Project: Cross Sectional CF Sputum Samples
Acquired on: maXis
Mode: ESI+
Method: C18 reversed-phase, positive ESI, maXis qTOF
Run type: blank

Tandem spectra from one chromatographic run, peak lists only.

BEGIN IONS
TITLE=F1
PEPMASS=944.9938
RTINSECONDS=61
136.0359 31
168.0087 43
475.8008 54
518.7832 42
673.9199 31
699.7385 34
717.9021 34
770.9825 35
806.7980 43
944.9850 100
END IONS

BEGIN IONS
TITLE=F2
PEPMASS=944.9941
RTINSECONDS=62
140.0376 36
256.8032 34
393.4366 45
405.8235 29
522.8391 32
542.9937 36
684.7384 37
740.8473 30
771.7887 29
944.9885 100
END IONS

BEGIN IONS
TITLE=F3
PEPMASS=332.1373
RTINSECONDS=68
50.0612 13
105.0002 27
106.0051 12
149.0329 100
150.0375 11
172.9174 9
201.1005 10
229.9267 10
285.1274 9
295.1848 8
END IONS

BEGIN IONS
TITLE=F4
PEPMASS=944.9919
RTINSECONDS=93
141.0419 38
168.0114 35
535.7823 41
607.8206 37
634.8847 43
710.1419 43
744.7161 36
751.8287 39
768.8594 39
944.9974 100
END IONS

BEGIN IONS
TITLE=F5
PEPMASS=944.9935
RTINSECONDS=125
152.0322 36
195.1176 32
321.2258 31
422.2292 32
517.7602 33
599.9453 34
736.7513 39
793.9471 32
863.5665 44
945.0022 100
END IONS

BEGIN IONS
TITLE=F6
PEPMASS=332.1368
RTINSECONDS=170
104.9995 52
106.0011 13
120.9939 16
124.0997 13
133.0723 13
148.9421 12
149.0321 100
150.0355 13
157.9933 19
164.9025 17
END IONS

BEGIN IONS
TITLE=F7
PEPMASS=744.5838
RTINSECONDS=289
115.9832 14
175.0601 11
181.8379 13
184.0488 100
199.1571 15
203.1301 12
209.1041 14
573.0596 11
604.5479 14
623.9773 13
END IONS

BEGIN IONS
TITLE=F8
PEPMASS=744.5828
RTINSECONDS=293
87.0674 9
102.0222 11
147.0746 9
184.0490 100
185.0450 9
330.2063 10
424.9217 11
444.9325 10
449.3000 10
457.2483 9
END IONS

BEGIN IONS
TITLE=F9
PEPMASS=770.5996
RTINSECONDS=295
97.0644 8
107.0190 10
157.0723 9
184.0490 100
185.0539 18
297.1282 8
329.1488 8
413.8971 8
511.0832 8
628.5322 8
END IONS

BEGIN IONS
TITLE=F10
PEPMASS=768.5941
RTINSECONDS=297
101.0764 8
111.0429 8
124.9663 10
184.0507 100
185.0560 20
187.1232 9
303.2388 9
342.2945 10
435.1705 9
628.5504 12
END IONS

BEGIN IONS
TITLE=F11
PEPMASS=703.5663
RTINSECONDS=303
97.0645 12
183.9515 12
184.0499 100
184.0784 11
337.2637 14
339.2693 26
340.2837 17
357.1837 11
364.2511 11
559.5006 12
END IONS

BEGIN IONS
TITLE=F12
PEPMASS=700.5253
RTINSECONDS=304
95.0472 11
99.9917 13
124.9673 14
136.0477 12
149.1024 13
184.0512 100
323.1462 12
337.2725 21
338.2601 17
364.2482 13
END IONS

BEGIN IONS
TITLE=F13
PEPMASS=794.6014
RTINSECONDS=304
149.0247 12
184.0502 100
184.0762 13
212.0875 24
337.0843 13
578.6176 12
605.5651 15
606.5505 14
736.5291 16
792.5948 14
END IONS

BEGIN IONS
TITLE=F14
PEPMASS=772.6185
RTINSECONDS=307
91.9551 5
136.9164 5
142.8779 4
184.0501 100
185.0523 14
186.0566 10
225.1496 4
379.1911 5
628.5242 6
733.5098 4
END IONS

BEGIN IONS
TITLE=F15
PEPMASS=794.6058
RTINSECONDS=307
109.0694 14
184.0495 100
345.1373 12
422.2786 12
465.2494 12
605.5469 19
605.5934 13
606.5475 16
607.5690 14
794.5950 14
END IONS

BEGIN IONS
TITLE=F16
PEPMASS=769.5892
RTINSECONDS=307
109.0590 11
130.0730 11
159.0646 10
184.0505 100
185.0504 16
185.0862 12
187.1198 10
204.0719 11
569.2399 10
769.5986 11
END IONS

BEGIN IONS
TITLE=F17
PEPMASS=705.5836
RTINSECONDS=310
86.0590 8
124.9673 11
184.0506 100
185.0542 10
186.0527 7
299.1124 8
337.2604 8
339.2759 17
341.1845 7
539.9272 6
END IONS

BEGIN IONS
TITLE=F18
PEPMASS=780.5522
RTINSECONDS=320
91.1256 13
119.0571 13
177.1419 12
184.0515 100
336.0703 12
389.2894 20
401.8927 11
597.4858 13
722.4961 14
780.5443 16
END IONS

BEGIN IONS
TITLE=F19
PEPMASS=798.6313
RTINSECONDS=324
55.0115 11
150.0775 11
184.0497 100
185.0555 12
277.2139 11
301.1686 12
466.7774 12
783.8256 11
795.6205 13
796.5123 15
END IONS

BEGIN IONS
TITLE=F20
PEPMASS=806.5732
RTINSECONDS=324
136.0477 14
146.9590 15
183.1325 15
184.0509 100
342.7875 15
361.2641 15
441.1126 17
489.1321 14
726.1556 14
740.5667 15
END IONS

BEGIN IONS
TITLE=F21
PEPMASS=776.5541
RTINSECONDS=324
119.0528 8
184.0489 100
185.0533 21
203.0933 6
256.0585 5
361.2610 8
387.2770 12
772.6327 6
773.6155 9
774.5423 9
END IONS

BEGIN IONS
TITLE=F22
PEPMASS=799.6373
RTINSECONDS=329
86.0608 11
135.0868 15
146.9565 14
184.0501 100
185.0523 19
220.1568 11
253.0862 12
524.2857 12
532.9882 11
551.2707 13
END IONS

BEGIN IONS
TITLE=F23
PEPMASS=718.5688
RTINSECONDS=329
101.9740 9
173.0456 10
184.0106 12
184.0497 100
185.0532 9
239.2122 9
577.5084 12
578.5166 10
599.0891 9
718.5707 10
END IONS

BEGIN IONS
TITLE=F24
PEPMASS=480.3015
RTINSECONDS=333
98.9465 18
161.0444 19
176.0482 19
308.2871 44
337.0917 24
339.2769 100
339.3209 18
340.2825 56
420.1778 19
423.2104 20
END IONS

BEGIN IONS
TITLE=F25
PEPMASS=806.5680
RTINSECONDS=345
133.0562 8
146.9502 12
184.0506 100
185.0523 13
387.2770 17
601.5254 8
605.5537 8
623.5001 11
624.5295 8
806.5728 9
END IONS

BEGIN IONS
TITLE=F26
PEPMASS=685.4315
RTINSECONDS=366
157.0623 18
184.0487 64
184.0718 24
239.0720 16
321.0479 17
372.7691 20
607.3696 17
657.4667 17
683.5063 18
685.4283 100
END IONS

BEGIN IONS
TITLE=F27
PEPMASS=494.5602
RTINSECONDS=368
241.2563 6
244.0964 5
251.2392 4
270.2980 8
270.8456 4
351.1820 4
383.1731 4
456.9766 4
490.5439 5
494.5602 100
END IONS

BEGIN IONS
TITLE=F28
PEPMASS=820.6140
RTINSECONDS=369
81.0314 7
111.0867 8
184.0495 100
185.0554 9
632.5518 10
758.5256 12
759.5102 11
817.5859 11
818.5954 18
820.6260 12
END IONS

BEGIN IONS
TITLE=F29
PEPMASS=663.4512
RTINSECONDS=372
153.0391 10
184.0501 100
184.0915 12
204.7967 11
439.1963 11
495.2584 30
551.3203 32
552.3235 26
607.3840 21
608.4148 20
END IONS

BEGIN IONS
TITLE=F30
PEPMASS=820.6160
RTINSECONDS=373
184.0491 100
185.0550 13
552.3397 6
666.4747 6
667.2175 6
757.5145 15
758.5154 7
759.5301 6
762.5357 6
818.6028 13
END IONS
